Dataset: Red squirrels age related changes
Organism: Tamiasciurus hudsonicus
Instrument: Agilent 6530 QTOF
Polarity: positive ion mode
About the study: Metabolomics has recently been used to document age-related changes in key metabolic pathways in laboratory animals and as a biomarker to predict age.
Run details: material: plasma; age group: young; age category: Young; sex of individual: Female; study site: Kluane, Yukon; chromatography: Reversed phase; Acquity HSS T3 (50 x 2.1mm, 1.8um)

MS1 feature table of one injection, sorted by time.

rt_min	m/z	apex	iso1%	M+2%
17.95	583.217	4.6e3	37	11
17.95	561.235	4.5e3	37	10
17.96	149.004	2.7e3	-	-
17.97	269.176	1.2e4	18	6
17.97	251.165	9.8e3	20	9
17.97	427.246	7.0e3	31	-
17.97	344.227	5.6e3	27	9
18.00	221.152	4.5e3	-	-
18.00	143.993	3.8e3	-	-
18.02	529.315	1.4e4	36	7
18.02	435.290	4.4e3	30	-
18.03	815.335	7.3e3	49	-
18.03	814.836	4.1e3	-	-
18.04	815.086	7.2e3	87	-
18.04	409.259	5.1e3	31	-
18.04	479.338	4.6e3	39	-
18.05	519.330	7.3e3	34	-
18.05	200.025	2.6e3	-	-
18.06	356.281	3.7e3	29	-
18.06	209.154	2.7e3	-	-
18.08	143.963	8.1e3	-	-
18.11	231.136	5.2e3	-	-
18.11	280.190	3.3e3	-	-
18.14	126.978	1.1e4	-	-
18.14	566.354	4.3e3	32	-
18.14	129.127	3.1e3	-	-
18.15	111.117	2.4e3	-	-
18.17	269.210	2.4e3	-	-
18.17	309.204	1.1e4	20	12
18.19	186.985	3.6e3	-	-
18.27	955.321	2.5e3	-	-
18.28	954.923	5.1e3	12	-
18.29	363.101	5.2e3	24	-
18.29	954.721	4.7e3	-	-
18.30	954.726	4.9e3	-	-
18.30	341.118	4.3e3	-	-
18.30	955.123	4.0e3	-	-
18.30	129.982	2.8e3	-	-
18.31	795.772	2.5e3	78	-
18.32	389.269	1.0e4	31	6
18.32	143.992	3.9e3	-	-
18.32	954.526	3.2e3	-	-
18.32	232.122	2.3e3	32	-
18.32	289.143	1.1e4	-	-
18.32	371.259	7.9e3	27	-
18.32	235.135	7.3e3	19	-
18.32	447.273	6.6e3	29	7
18.32	267.164	2.8e3	-	-
18.33	149.060	6.3e3	15	-
18.33	111.117	5.0e3	11	-
18.35	199.170	5.4e3	20	-
18.37	497.347	3.3e3	-	-
18.37	185.153	2.6e3	-	-
18.37	207.136	3.4e3	-	-
18.37	519.329	3.3e3	32	14
18.39	140.994	3.2e3	-	-
18.39	140.962	2.4e3	-	-
18.40	373.274	2.3e3	35	-
18.43	183.138	3.6e3	-	-
18.43	614.184	2.3e3	-	-
18.44	273.147	5.9e3	21	-
18.52	560.264	1.2e4	32	-
18.52	572.230	3.4e3	-	-
18.52	533.326	1.0e4	31	-
18.53	570.219	9.8e3	36	-
18.53	469.185	7.5e3	33	-
18.53	429.193	3.4e3	33	-
18.54	516.299	1.1e4	34	12
18.54	569.214	6.4e3	-	-
18.54	335.223	2.9e3	-	-
18.55	585.233	7.9e3	33	13
18.55	357.205	5.1e3	19	-
18.55	285.104	4.9e3	23	-
18.55	387.220	3.3e3	-	-
18.56	456.241	4.2e3	-	-
18.56	254.085	3.4e3	23	-
18.58	990.456	5.3e3	62	31
18.58	295.109	3.9e3	23	-
18.58	674.297	3.8e3	79	-
18.58	771.409	2.5e3	51	-
18.58	317.105	2.3e3	25	44
18.59	419.208	1.5e4	28	8
18.59	401.197	1.1e4	29	-
18.59	491.137	1.0e4	28	-
18.59	475.169	9.4e3	25	-
18.59	873.403	8.7e3	54	16
18.59	521.171	8.0e3	-	-
18.59	481.182	3.9e3	35	-
18.59	490.130	3.6e3	-	-
18.59	453.169	3.3e3	-	-
18.59	149.095	3.0e3	-	-
18.59	488.301	2.9e3	36	-
18.59	927.346	2.9e3	49	48
18.59	911.374	2.7e3	47	19
18.59	281.140	2.3e3	-	-
18.60	851.398	1.5e4	54	17
18.60	716.420	1.2e4	48	17
18.60	446.255	5.3e3	32	-
18.60	119.086	4.2e3	-	-
18.60	818.505	3.9e3	56	20
